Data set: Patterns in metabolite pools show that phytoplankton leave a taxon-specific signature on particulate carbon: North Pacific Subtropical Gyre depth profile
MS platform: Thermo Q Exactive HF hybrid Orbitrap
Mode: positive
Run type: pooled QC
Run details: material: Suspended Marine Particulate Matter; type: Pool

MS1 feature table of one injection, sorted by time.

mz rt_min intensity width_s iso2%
214.115 2.54 7.4e4 16 -
202.997 2.55 5.5e5 1 -
180.990 2.55 4.8e5 1 -
234.947 2.55 4.5e5 2 -
149.941 2.55 3.5e5 4 -
100.511 2.55 3.5e5 1 -
167.999 2.55 3.3e5 4 -
186.981 2.55 3.2e5 1 -
128.951 2.55 2.9e5 20 -
117.960 2.55 2.8e5 1 -
158.986 2.55 2.8e5 1 -
223.989 2.55 2.7e5 1 -
97.515 2.55 2.7e5 1 -
138.996 2.55 2.6e5 1 -
175.535 2.55 2.6e5 2 -
155.991 2.55 2.6e5 3 -
130.017 2.55 2.5e5 1 -
110.521 2.55 2.4e5 2 -
114.965 2.55 2.3e5 3 -
109.522 2.55 2.1e5 2 -
195.994 2.55 2.1e5 1 -
213.983 2.55 1.9e5 5 -
90.948 2.55 1.9e5 4 -
185.965 2.55 1.9e5 5 -
218.975 2.55 1.8e5 1 -
165.983 2.55 1.8e5 2 -
95.045 2.55 1.7e5 1 -
170.985 2.55 1.7e5 5 -
112.967 2.55 1.7e5 5 -
116.972 2.55 1.7e5 2 -
139.963 2.55 1.6e5 1 -
110.519 2.55 1.5e5 1 -
200.973 2.55 1.5e5 2 -
181.988 2.55 1.4e5 3 -
129.979 2.55 1.3e5 4 -
183.986 2.55 1.3e5 2 -
137.988 2.55 1.3e5 4 -
102.022 2.55 1.2e5 2 -
131.534 2.55 1.2e5 1 -
94.546 2.55 1.2e5 1 -
